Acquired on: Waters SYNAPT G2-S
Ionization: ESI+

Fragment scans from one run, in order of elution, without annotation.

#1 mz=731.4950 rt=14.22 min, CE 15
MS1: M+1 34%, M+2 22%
mz <- c(731.493, 365.189, 439.380, 67.052, 544.494, 276.095, 589.484, 461.362, 563.469, 662.634, 644.493, 477.345, 576.524, 712.407, 606.507, 614.473, 135.115, 553.580, 587.464, 260.202, 314.271, 643.218)
relInt <- c(1000, 63, 40, 37, 27, 23, 22, 21, 21, 21, 17, 17, 17, 16, 16, 16, 14, 14, 14, 13, 13, 13)

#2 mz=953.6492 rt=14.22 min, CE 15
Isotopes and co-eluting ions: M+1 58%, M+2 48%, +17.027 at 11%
mz <- c(953.646, 264.266, 699.445, 630.611, 937.674, 799.595, 625.438, 518.544, 629.473, 614.582, 674.364, 794.725, 676.744, 840.286, 479.168, 784.172, 868.323, 736.783, 829.931, 913.153, 697.432, 310.728)
relInt <- c(1000, 54, 16, 16, 14, 13, 13, 11, 11, 10, 10, 10, 10, 10, 10, 10, 10, 9, 9, 9, 9, 8)

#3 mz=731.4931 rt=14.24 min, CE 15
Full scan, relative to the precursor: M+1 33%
mz <- c(731.494, 99.111, 479.332, 365.196, 590.761, 504.904, 105.069, 589.497, 237.162, 467.365, 365.186, 224.092, 367.334, 288.157, 558.104, 503.335, 275.198, 425.870, 366.190, 638.961, 526.398, 631.691)
relInt <- c(1000, 88, 38, 34, 33, 24, 23, 19, 18, 18, 16, 14, 14, 13, 13, 13, 13, 13, 12, 12, 12, 12)

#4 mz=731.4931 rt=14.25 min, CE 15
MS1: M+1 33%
mz <- c(731.495, 365.192, 589.472, 383.300, 646.714, 259.209, 337.876, 475.292, 187.153, 542.144, 558.359, 50.961, 331.189, 81.071, 591.485, 501.173, 713.714, 479.327, 293.209, 255.288, 437.319, 351.266)
relInt <- c(1000, 63, 29, 23, 21, 20, 19, 19, 18, 18, 17, 16, 16, 16, 16, 15, 15, 15, 14, 13, 13, 13)

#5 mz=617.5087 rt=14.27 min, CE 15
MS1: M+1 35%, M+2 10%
mz <- c(264.268, 617.508, 250.252, 265.272, 252.268, 600.607, 282.283, 266.276, 282.274, 83.087, 121.099)
relInt <- c(1000, 962, 121, 107, 62, 54, 48, 47, 43, 31, 31)

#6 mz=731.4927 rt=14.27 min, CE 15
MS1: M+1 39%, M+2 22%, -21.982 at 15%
mz <- c(731.492, 347.181, 366.198, 477.318, 475.341, 710.176, 460.504, 661.050, 437.320, 716.531, 313.264, 475.262, 589.474, 405.293, 476.346, 615.567, 439.373, 145.098, 610.480, 179.170, 439.351, 444.249)
relInt <- c(1000, 28, 25, 25, 24, 19, 18, 18, 17, 17, 16, 16, 15, 15, 15, 15, 14, 14, 14, 13, 13, 13)

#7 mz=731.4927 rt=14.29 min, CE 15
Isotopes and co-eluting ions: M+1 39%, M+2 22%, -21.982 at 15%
mz <- c(731.496, 365.186, 589.484, 672.990, 275.196, 133.108, 277.216, 467.380, 232.214, 479.348, 603.822, 184.074, 181.124, 93.069, 656.672, 641.782, 227.199, 329.208, 443.258, 475.262, 475.329, 195.953)
relInt <- c(1000, 27, 26, 24, 22, 21, 20, 18, 17, 17, 16, 16, 16, 15, 15, 15, 14, 14, 14, 14, 14, 14)

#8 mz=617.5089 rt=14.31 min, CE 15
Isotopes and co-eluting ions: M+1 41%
mz <- c(264.267, 617.507, 265.271, 250.252, 252.267, 282.280, 133.100, 615.881)
relInt <- c(1000, 921, 302, 89, 64, 59, 37, 34)

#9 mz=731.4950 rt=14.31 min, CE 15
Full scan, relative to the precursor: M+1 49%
mz <- c(731.493, 79.056, 275.201, 439.382, 365.193, 397.325, 467.370, 177.125, 149.101, 425.183, 440.111, 475.338, 716.593, 631.502, 331.187, 478.326, 477.319, 178.999, 591.374, 693.455, 328.734, 536.234)
relInt <- c(1000, 32, 29, 28, 26, 24, 23, 22, 22, 22, 20, 19, 19, 19, 18, 17, 16, 15, 15, 15, 15, 13)

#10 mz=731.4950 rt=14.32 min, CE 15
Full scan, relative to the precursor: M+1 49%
mz <- c(731.494, 365.192, 634.510, 716.623, 248.095, 247.245, 479.328, 67.056, 708.749, 639.226, 685.434, 171.119, 247.168, 706.619, 475.299, 347.174, 559.431, 312.122, 576.967, 605.414, 662.257, 276.203)
relInt <- c(1000, 30, 27, 25, 21, 20, 20, 19, 18, 17, 17, 14, 14, 13, 13, 13, 13, 13, 12, 12, 12, 11)

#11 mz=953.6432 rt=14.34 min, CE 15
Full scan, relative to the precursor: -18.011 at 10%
mz <- c(953.647, 212.775, 264.267, 938.317, 373.684, 894.192, 662.426, 643.446, 282.277, 416.759, 951.644, 647.471, 889.447, 896.476, 905.245, 934.389, 699.405, 710.497, 932.761, 435.849, 884.688, 525.337)
relInt <- c(1000, 71, 42, 24, 23, 22, 22, 21, 21, 19, 17, 17, 16, 16, 16, 15, 14, 14, 13, 13, 13, 13)

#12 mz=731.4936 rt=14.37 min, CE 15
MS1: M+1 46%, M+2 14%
mz <- c(731.496, 348.195, 301.110, 327.143, 129.105, 147.115, 293.241, 103.053, 720.413, 724.271, 367.207, 378.350, 349.692, 516.832, 526.701, 615.502, 561.250, 229.140, 257.088, 449.165, 694.588, 477.355)
relInt <- c(1000, 19, 18, 17, 17, 16, 15, 15, 14, 14, 13, 12, 12, 12, 12, 12, 11, 11, 11, 11, 11, 11)

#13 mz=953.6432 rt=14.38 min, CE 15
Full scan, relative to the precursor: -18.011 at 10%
mz <- c(953.650, 928.790, 946.786, 824.487, 941.813, 853.795, 264.268, 951.289, 945.736, 893.964, 939.638, 952.029, 943.812, 843.427, 940.546, 760.635, 717.435, 926.617, 949.063, 566.851, 937.237, 942.845)
relInt <- c(1000, 76, 72, 64, 61, 60, 55, 53, 51, 47, 41, 40, 35, 35, 33, 31, 31, 30, 30, 27, 26, 26)

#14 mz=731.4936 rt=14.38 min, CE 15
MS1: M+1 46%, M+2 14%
mz <- c(731.490, 365.190, 363.178, 442.672, 318.208, 475.296, 513.769, 331.187, 261.306, 394.165, 610.384, 439.101, 663.784, 435.248, 519.655, 569.631, 366.189, 330.679, 643.028, 341.254, 155.093, 203.140)
relInt <- c(1000, 53, 35, 25, 25, 23, 22, 22, 22, 22, 22, 21, 21, 20, 20, 20, 20, 20, 19, 19, 18, 18)

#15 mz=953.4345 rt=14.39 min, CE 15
mz <- c(945.662, 953.421, 953.444, 933.714, 882.321, 858.204, 951.111, 951.408, 903.480, 949.103, 921.587, 929.807, 948.960, 106.861, 948.137, 923.816, 323.350, 880.219, 941.491, 932.624, 919.397, 156.013)
relInt <- c(1000, 985, 890, 740, 732, 711, 703, 679, 620, 600, 594, 585, 585, 579, 561, 560, 551, 529, 512, 510, 505, 499)

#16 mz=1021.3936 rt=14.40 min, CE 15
mz <- c(1021.381, 1021.396, 1015.432, 1016.809, 993.178, 1018.881, 1006.172, 1000.894, 1019.641, 1008.054, 1003.521, 980.652, 1000.568, 1009.236, 824.488, 148.914, 1011.252, 1016.777, 1019.301, 1017.883, 1011.049, 391.483)
relInt <- c(1000, 441, 368, 342, 298, 295, 292, 280, 277, 274, 269, 267, 260, 255, 245, 242, 239, 238, 235, 229, 222, 217)

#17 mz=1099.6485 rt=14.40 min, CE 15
mz <- c(1099.649, 1018.851, 1095.376, 824.492, 1021.890, 1089.173, 1096.912, 1097.356, 1096.036, 1089.783, 1089.653, 1097.587, 1097.802, 1088.653, 1046.889, 1079.627, 1097.618, 1067.724, 1089.696, 1086.725, 1016.075, 1086.820)
relInt <- c(1000, 782, 730, 560, 551, 532, 486, 466, 435, 392, 384, 378, 374, 374, 363, 323, 309, 308, 308, 306, 302, 297)

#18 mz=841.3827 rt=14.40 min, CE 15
mz <- c(838.438, 828.332, 839.338, 774.795, 674.462, 120.081, 129.101, 812.618, 574.865, 823.500, 835.835, 839.610, 837.745, 699.385, 689.593, 831.240, 838.948, 717.934, 829.266, 830.294, 839.070, 802.125)
relInt <- c(1000, 917, 800, 650, 648, 644, 599, 556, 552, 531, 524, 494, 482, 471, 467, 452, 418, 388, 386, 386, 375, 373)

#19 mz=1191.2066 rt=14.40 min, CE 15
mz <- c(1191.203, 1188.289, 1188.598, 1178.112, 1188.931, 1184.760, 1183.568, 1175.094, 1187.141, 1178.367, 1092.217, 902.808, 1188.511, 1142.395, 1187.630, 1157.924, 1168.464, 890.526, 1167.967, 1189.295)
relInt <- c(1000, 287, 153, 131, 115, 105, 99, 99, 97, 97, 93, 93, 86, 85, 83, 80, 80, 79, 78, 78)

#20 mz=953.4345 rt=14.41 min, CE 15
mz <- c(953.425, 953.443, 717.425, 825.003, 943.344, 824.485, 951.417, 869.834, 935.366, 949.141, 938.717, 949.942, 717.932, 825.498, 951.637, 951.070, 947.084, 947.859, 951.586, 940.045, 940.829, 774.467)
relInt <- c(1000, 346, 333, 264, 246, 235, 209, 209, 208, 206, 199, 190, 189, 189, 185, 184, 170, 154, 154, 153, 150, 149)

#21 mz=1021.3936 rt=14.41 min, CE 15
mz <- c(1021.389, 1001.433, 1014.672, 1016.732, 824.489, 1018.073, 1018.516, 1006.266, 1012.112, 956.226, 1006.683, 1010.971, 933.810, 1002.231)
relInt <- c(1000, 127, 106, 92, 88, 82, 82, 76, 74, 73, 73, 70, 63, 63)

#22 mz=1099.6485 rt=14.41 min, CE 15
mz <- c(1099.650, 1095.611, 1010.780, 1098.029, 824.997, 1022.379, 1093.705, 890.018, 1095.575, 824.500, 1084.316, 535.372, 1084.578, 1081.384, 1048.085, 1097.763, 1081.484, 1047.218, 1091.957, 1096.344)
relInt <- c(1000, 554, 523, 376, 339, 307, 262, 262, 256, 243, 236, 231, 221, 206, 204, 201, 200, 199, 199, 199)

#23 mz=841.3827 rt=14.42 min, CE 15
mz <- c(129.102, 824.489, 830.674, 742.164, 717.428, 839.604, 804.204, 705.977, 120.080, 836.055, 806.980, 342.128, 729.332, 694.047, 797.460, 693.380, 739.044, 831.395, 699.071, 814.052, 701.371, 86.097)
relInt <- c(1000, 790, 724, 715, 669, 634, 620, 604, 546, 526, 508, 495, 488, 475, 461, 452, 452, 452, 442, 432, 426, 421)

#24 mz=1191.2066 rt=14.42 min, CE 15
mz <- c(1191.203, 1117.769, 1189.260, 1185.839, 1185.899, 1189.067, 1157.257, 1167.917, 1189.349, 1184.541, 1183.596, 1185.015, 862.207, 1187.862, 1189.418, 1187.081, 1188.147, 1188.565)
relInt <- c(1000, 159, 148, 140, 133, 121, 120, 116, 110, 109, 109, 98, 94, 94, 93, 91, 89, 86)

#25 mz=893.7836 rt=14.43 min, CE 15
mz <- c(893.778, 717.427, 717.928, 884.713, 824.499, 891.714, 891.635, 824.991, 129.102, 891.473, 84.080, 888.425, 880.657, 861.565, 866.234, 881.085, 825.504, 120.082, 879.017, 862.327, 891.371, 887.645)
relInt <- c(1000, 808, 551, 500, 476, 475, 463, 433, 381, 367, 358, 310, 303, 298, 293, 278, 277, 276, 276, 275, 271, 265)

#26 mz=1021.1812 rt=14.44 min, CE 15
mz <- c(1021.189, 1021.173, 824.499, 824.995, 1019.674, 1019.607, 1018.559, 824.481, 129.102, 1012.843, 1014.557, 969.245, 1009.030, 1019.360, 1015.071, 1013.931, 1008.773, 1017.882, 890.002, 1019.092, 952.501, 1018.887)
relInt <- c(1000, 888, 366, 306, 302, 285, 276, 263, 244, 237, 235, 233, 232, 231, 229, 222, 214, 213, 208, 207, 203, 203)

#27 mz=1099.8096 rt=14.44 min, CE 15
mz <- c(1099.803, 824.995, 1097.734, 1097.545, 1097.865, 1094.754, 1097.902, 941.040, 717.930, 1098.280, 1094.817, 717.432, 1048.590, 1097.341, 1096.928, 1098.249, 1048.088, 1086.574, 1097.946)
relInt <- c(1000, 147, 89, 71, 70, 69, 67, 66, 62, 61, 60, 57, 57, 56, 53, 53, 53, 52, 52)

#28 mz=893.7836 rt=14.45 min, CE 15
mz <- c(717.429, 129.102, 824.496, 883.405, 824.996, 717.931, 84.081, 881.963, 889.827, 893.796, 893.775, 86.096, 825.493, 888.060, 120.080, 869.735, 631.404, 880.734, 891.520, 866.756, 818.010, 884.601)
relInt <- c(1000, 910, 807, 690, 680, 620, 602, 601, 550, 531, 509, 504, 501, 486, 471, 419, 416, 405, 395, 379, 359, 355)

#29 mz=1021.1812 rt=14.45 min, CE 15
mz <- c(1021.174, 890.512, 717.426, 824.995, 824.493, 1017.318, 717.929, 996.973, 631.406, 1018.818, 129.103, 997.552, 1012.834, 1018.744, 920.284, 1006.778, 989.192, 773.974)
relInt <- c(1000, 304, 276, 255, 255, 218, 206, 204, 204, 198, 197, 180, 177, 166, 165, 163, 161, 160)

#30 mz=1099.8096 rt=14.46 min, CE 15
mz <- c(1099.809, 1096.641, 1098.249, 1048.580, 1097.635, 941.034, 1097.800, 824.494, 1096.791, 1048.081, 1098.049, 1097.106, 631.407, 825.000, 1096.423, 1095.695, 1089.219, 717.424, 1048.369)
relInt <- c(1000, 105, 101, 101, 100, 97, 94, 93, 92, 85, 83, 79, 78, 77, 74, 73, 73, 71, 61)

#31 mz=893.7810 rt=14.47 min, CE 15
mz <- c(824.494, 891.828, 717.426, 890.913, 824.993, 86.096, 129.102, 890.018, 631.903, 84.081, 878.436, 883.094, 717.934, 773.971, 891.742, 891.790, 893.781, 774.467, 883.153, 891.901, 825.497, 120.081)
relInt <- c(1000, 874, 811, 767, 721, 715, 699, 559, 551, 549, 505, 503, 502, 489, 484, 442, 418, 386, 386, 355, 353, 349)

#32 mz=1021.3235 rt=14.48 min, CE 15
mz <- c(1021.316, 824.492, 1018.752, 890.510, 717.931, 129.102, 717.428, 825.002, 1018.812, 1015.384, 1017.208, 1018.701, 1019.813, 1017.693, 890.020, 1019.782, 1014.401)
relInt <- c(1000, 134, 117, 107, 101, 101, 96, 95, 86, 82, 72, 69, 60, 60, 58, 58, 57)

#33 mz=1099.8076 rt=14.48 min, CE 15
mz <- c(1099.803, 1096.643, 824.988, 890.520, 1096.824, 1088.173, 1021.978, 1096.446, 1097.893, 1096.329, 717.427, 129.102, 1072.169, 1097.973, 631.406, 1097.135, 1021.601, 1096.054, 890.010, 941.036)
relInt <- c(1000, 74, 66, 62, 58, 57, 50, 48, 48, 46, 42, 42, 42, 40, 39, 39, 38, 38, 38, 38)

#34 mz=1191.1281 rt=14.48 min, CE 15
mz <- c(1191.122, 1189.334, 1189.291, 1188.665, 1189.031, 1189.211, 1188.164, 1189.591, 824.484, 1186.625, 1186.928, 1188.220, 1187.936, 1188.782, 1147.713, 1186.853)
relInt <- c(1000, 499, 357, 333, 312, 283, 281, 280, 270, 248, 237, 226, 200, 199, 198, 197)

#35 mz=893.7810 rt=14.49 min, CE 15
mz <- c(893.778, 717.429, 824.995, 824.492, 129.103, 717.928, 892.022, 120.080, 891.516, 890.011, 84.080, 774.470, 825.494, 889.715, 699.392, 631.906, 86.096, 886.939, 342.127, 891.907, 880.547, 693.383)
relInt <- c(1000, 625, 624, 537, 474, 442, 399, 376, 359, 279, 264, 262, 257, 253, 234, 226, 218, 208, 196, 196, 188, 184)

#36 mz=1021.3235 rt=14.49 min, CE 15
mz <- c(1021.319, 717.423, 824.493, 631.403, 824.988, 129.101, 717.929, 825.003, 998.064, 1007.799, 890.508, 1017.535, 1018.820, 1018.776, 1018.500)
relInt <- c(1000, 216, 203, 161, 154, 150, 147, 113, 107, 107, 105, 104, 100, 97, 97)

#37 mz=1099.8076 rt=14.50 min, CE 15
mz <- c(1099.806, 1048.080, 1097.945, 1097.346, 1096.974, 717.429, 824.494, 1023.892, 824.994, 1097.729, 1097.816, 1097.590, 981.140, 998.057, 1022.527)
relInt <- c(1000, 61, 58, 55, 51, 50, 49, 46, 45, 44, 43, 42, 42, 42, 41)

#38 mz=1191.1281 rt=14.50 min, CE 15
mz <- c(1191.116, 1100.042, 1048.582, 1188.764, 1189.229, 890.006, 1048.079, 1186.345, 1186.545, 1189.372, 824.989, 941.038, 1188.644)
relInt <- c(1000, 526, 448, 283, 282, 281, 279, 278, 272, 265, 249, 243, 242)

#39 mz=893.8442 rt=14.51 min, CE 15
mz <- c(824.493, 129.102, 717.429, 84.080, 824.990, 890.023, 136.076, 717.928, 893.844, 887.009, 891.863, 86.096, 120.081, 890.959, 718.427, 342.129, 883.097, 631.406, 890.341, 891.808, 879.518, 865.451)
relInt <- c(1000, 960, 765, 734, 719, 507, 501, 435, 424, 413, 406, 394, 390, 388, 372, 371, 368, 364, 363, 361, 337, 335)

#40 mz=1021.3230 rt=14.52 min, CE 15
mz <- c(1021.319, 824.994, 824.491, 1019.031, 1019.195, 1018.549, 129.102, 890.514, 1015.594, 717.925, 990.635, 1018.961, 574.858, 998.065, 1018.510, 84.081, 1004.461, 1017.818, 1008.023)
relInt <- c(1000, 194, 154, 152, 124, 121, 117, 116, 115, 108, 96, 95, 92, 90, 90, 90, 86, 86, 84)

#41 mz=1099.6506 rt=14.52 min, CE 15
mz <- c(1099.643, 1096.111, 1076.698, 1036.248, 1096.517, 824.994, 890.013, 129.101, 1097.568, 1097.932, 1095.440, 1096.969, 1049.088, 1092.982, 1097.301)
relInt <- c(1000, 146, 134, 134, 131, 126, 123, 122, 122, 117, 114, 109, 107, 107, 107)

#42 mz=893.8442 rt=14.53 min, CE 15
mz <- c(129.102, 824.997, 120.082, 874.669, 880.069, 717.428, 84.081, 893.843, 835.682, 882.089, 717.933, 889.976, 824.486, 851.030, 886.530, 891.649, 824.499, 886.727, 869.594, 879.276, 882.146, 889.813)
relInt <- c(1000, 761, 740, 702, 657, 581, 556, 448, 445, 433, 418, 411, 407, 383, 347, 343, 340, 335, 330, 325, 321, 306)

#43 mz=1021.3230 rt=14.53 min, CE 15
mz <- c(1021.310, 1021.330, 1018.981, 1019.112, 1018.613, 880.253, 824.993, 1019.662, 1004.627, 129.102, 717.934, 717.432, 1011.526, 890.512, 1009.024, 1016.991)
relInt <- c(1000, 758, 660, 376, 263, 254, 241, 204, 202, 187, 181, 168, 165, 161, 159, 155)

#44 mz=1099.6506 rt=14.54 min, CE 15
mz <- c(1099.656, 1097.654, 1059.043, 1089.055, 1098.101, 1079.328, 1090.608, 1096.094, 1096.982, 1073.759, 1094.290, 1077.430, 1083.398, 1078.026, 1053.996, 1097.545, 1054.704, 1097.943, 1095.367, 1095.533, 1096.881)
relInt <- c(1000, 486, 456, 455, 440, 425, 393, 352, 348, 315, 299, 298, 298, 292, 292, 288, 286, 261, 260, 258, 254)

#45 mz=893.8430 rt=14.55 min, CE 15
mz <- c(129.102, 864.318, 825.004, 881.180, 107.869, 717.427, 893.837, 84.081, 824.495, 68.922, 120.080, 64.039, 115.967, 53.928, 132.112, 882.980, 86.095, 837.838, 888.874, 880.475, 67.100, 71.895)
relInt <- c(1000, 819, 813, 760, 696, 617, 614, 542, 479, 467, 458, 457, 431, 423, 396, 396, 395, 384, 383, 370, 353, 353)

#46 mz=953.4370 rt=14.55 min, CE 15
mz <- c(953.431, 951.215, 824.496, 129.102, 941.042, 717.428, 940.699, 883.890, 824.998, 910.176, 951.252, 84.080, 932.997, 120.081, 942.144, 947.727, 941.888, 945.855, 717.925, 951.850, 890.012)
relInt <- c(1000, 510, 476, 436, 387, 371, 328, 325, 323, 319, 316, 308, 288, 261, 257, 235, 229, 222, 217, 217, 209)

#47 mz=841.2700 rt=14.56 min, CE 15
mz <- c(86.096, 129.102, 717.430, 84.081, 839.509, 120.080, 717.932, 759.185, 824.493, 136.074, 830.192, 838.205, 837.731, 84.045, 777.264, 740.340, 829.848, 828.990, 833.807, 814.518, 825.003, 816.511)
relInt <- c(1000, 988, 936, 842, 777, 737, 715, 682, 615, 606, 572, 570, 564, 554, 516, 508, 508, 507, 507, 496, 492, 467)

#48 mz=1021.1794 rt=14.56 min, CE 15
mz <- c(1021.173, 1014.458, 970.338, 1011.961, 824.491, 1018.032, 129.102, 1014.554, 120.082, 717.431, 1018.817, 574.865, 1019.441, 1009.036, 890.511, 994.839, 1006.734)
relInt <- c(1000, 382, 312, 312, 297, 290, 290, 290, 284, 278, 276, 262, 259, 252, 248, 248, 238)

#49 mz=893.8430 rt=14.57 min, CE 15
mz <- c(893.848, 824.495, 129.102, 120.080, 882.020, 717.429, 631.405, 824.998, 804.466, 889.761, 880.302, 860.305, 883.666, 86.097, 886.888, 880.528, 870.774, 891.750, 84.082, 755.032, 889.713, 881.080)
relInt <- c(1000, 621, 541, 498, 466, 457, 385, 345, 334, 317, 310, 271, 270, 262, 260, 260, 256, 251, 248, 246, 245, 240)

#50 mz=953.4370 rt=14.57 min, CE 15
mz <- c(953.430, 824.996, 931.195, 824.492, 951.233, 129.102, 717.430, 942.310, 941.056, 950.955, 941.031, 86.096, 947.537, 951.513, 948.862, 932.844, 120.080, 887.199, 951.342, 717.929)
relInt <- c(1000, 473, 370, 364, 348, 336, 295, 283, 281, 279, 277, 277, 271, 263, 259, 250, 241, 241, 239, 238)

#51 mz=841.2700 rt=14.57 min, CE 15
mz <- c(129.102, 84.080, 824.996, 717.434, 824.499, 86.096, 717.934, 804.235, 637.901, 839.687, 718.431, 833.486, 120.080, 699.728, 631.408, 834.558, 84.044, 819.539, 836.502, 834.946, 773.975, 813.177)
relInt <- c(1000, 954, 938, 755, 681, 640, 546, 544, 505, 476, 464, 437, 429, 427, 387, 366, 359, 357, 348, 336, 336, 334)

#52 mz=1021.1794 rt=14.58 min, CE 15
mz <- c(1021.178, 1013.593, 1019.675, 1006.132, 717.431, 1018.537, 1019.084, 1002.121, 824.494, 773.973, 129.102, 631.408, 1003.675, 1018.657, 934.240, 1018.278, 1008.919, 1018.883, 999.034, 825.005, 1018.340, 1011.773)
relInt <- c(1000, 691, 551, 505, 417, 392, 374, 363, 358, 344, 337, 329, 329, 310, 305, 305, 302, 302, 298, 297, 294, 291)

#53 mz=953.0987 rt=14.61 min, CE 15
mz <- c(825.001, 824.493, 951.420, 951.143, 941.000, 717.425, 129.102, 941.954, 949.825, 912.514, 820.954, 717.923, 631.402, 940.624, 950.527, 941.689, 951.164, 906.410, 946.695, 940.425, 930.560, 950.943)
relInt <- c(1000, 923, 922, 836, 826, 820, 694, 687, 687, 640, 638, 573, 571, 547, 547, 529, 525, 504, 490, 488, 467, 433)

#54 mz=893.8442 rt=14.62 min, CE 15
mz <- c(891.518, 824.489, 129.102, 893.852, 890.517, 893.832, 86.096, 84.080, 717.421, 717.936, 120.081, 892.008, 892.156, 791.683, 773.968, 824.997, 84.045, 631.407, 825.496, 762.940, 217.133, 717.436)
relInt <- c(1000, 784, 695, 640, 630, 589, 565, 528, 484, 472, 456, 449, 437, 430, 422, 419, 413, 402, 371, 355, 354, 353)

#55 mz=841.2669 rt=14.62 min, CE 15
mz <- c(129.102, 774.469, 824.492, 829.962, 84.080, 717.426, 120.081, 84.045, 824.994, 574.861, 841.258, 803.389, 86.096, 839.503, 825.492, 825.515, 575.366, 136.075, 831.465, 717.936, 794.565, 812.434)
relInt <- c(1000, 792, 780, 740, 713, 635, 615, 606, 584, 582, 548, 536, 510, 489, 472, 455, 454, 436, 430, 414, 397, 397)

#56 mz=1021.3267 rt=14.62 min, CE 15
mz <- c(1021.313, 944.721, 979.627, 1016.610, 120.081, 911.059, 1019.820, 1017.558, 717.434, 1018.062, 824.499, 86.096, 1017.629, 1018.163, 1014.217, 971.895, 1011.171, 1007.877, 823.320, 904.489, 1000.179, 962.255)
relInt <- c(1000, 211, 206, 156, 155, 154, 153, 150, 150, 142, 136, 131, 128, 126, 122, 115, 106, 104, 103, 103, 100, 96)

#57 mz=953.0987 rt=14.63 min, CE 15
mz <- c(717.427, 824.494, 825.000, 129.102, 926.464, 940.489, 951.142, 950.895, 940.913, 120.080, 933.060, 940.531, 932.838, 718.919, 942.098, 909.237, 86.096, 931.727, 717.934, 761.608)
relInt <- c(1000, 979, 846, 704, 561, 526, 522, 489, 468, 460, 449, 417, 406, 391, 390, 384, 378, 366, 365, 360)

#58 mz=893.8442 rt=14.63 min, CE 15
mz <- c(824.490, 893.846, 824.991, 717.928, 717.428, 890.755, 84.081, 889.415, 891.165, 129.102, 891.512, 891.594, 891.827, 120.080, 877.704, 890.422, 342.128, 891.775, 891.711, 847.010, 84.043, 883.474)
relInt <- c(1000, 682, 613, 612, 607, 519, 509, 462, 446, 444, 434, 432, 398, 396, 394, 392, 386, 386, 369, 346, 331, 322)

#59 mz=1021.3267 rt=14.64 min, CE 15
mz <- c(1021.315, 1009.312, 1021.339, 998.910, 1018.975, 944.520, 1009.646, 1018.749, 1009.184, 129.102, 959.556, 1019.689, 968.393, 976.297, 1017.070, 1001.581, 1007.669, 1013.064, 934.429, 890.013, 955.345, 948.729)
relInt <- c(1000, 366, 300, 272, 252, 243, 230, 226, 211, 206, 204, 201, 187, 172, 167, 165, 163, 162, 156, 152, 150, 149)

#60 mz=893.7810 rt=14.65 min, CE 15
mz <- c(893.775, 812.083, 866.794, 883.991, 888.698, 885.073, 717.428, 821.890, 825.498, 84.080, 857.443, 824.994, 884.607, 882.860, 858.224, 817.307, 859.619, 863.507, 888.214, 774.471, 862.036, 606.889)
relInt <- c(1000, 999, 974, 909, 865, 803, 781, 751, 726, 710, 702, 684, 637, 609, 593, 579, 570, 569, 561, 539, 535, 519)

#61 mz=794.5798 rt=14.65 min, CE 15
mz <- c(129.102, 84.081, 717.425, 86.097, 789.850, 794.574, 120.080, 785.187, 784.673, 775.400, 84.044, 693.721, 788.335, 699.388, 792.891, 774.471, 737.961, 791.432, 789.037, 790.849, 717.931, 792.744)
relInt <- c(1000, 973, 952, 812, 798, 763, 604, 591, 591, 568, 540, 532, 523, 501, 494, 477, 471, 460, 456, 451, 451, 443)

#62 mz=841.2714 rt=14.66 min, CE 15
mz <- c(717.426, 839.377, 129.101, 824.495, 717.927, 831.256, 111.053, 806.962, 86.097, 832.024, 84.081, 631.404, 120.082, 825.485, 683.841, 824.998, 837.995, 768.444, 836.573, 839.615, 342.126, 839.139)
relInt <- c(1000, 910, 678, 593, 576, 506, 489, 465, 453, 444, 432, 431, 429, 404, 389, 377, 370, 363, 349, 345, 342, 342)

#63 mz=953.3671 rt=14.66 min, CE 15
mz <- c(953.361, 919.005, 129.102, 915.985, 824.995, 941.836, 717.927, 941.631, 951.174, 949.637, 944.051, 948.415, 574.864, 947.472, 824.490, 949.997, 930.483, 920.731, 932.925, 934.814, 950.285, 940.056)
relInt <- c(1000, 453, 340, 309, 278, 257, 243, 241, 233, 232, 221, 219, 217, 206, 197, 197, 188, 185, 183, 178, 169, 168)
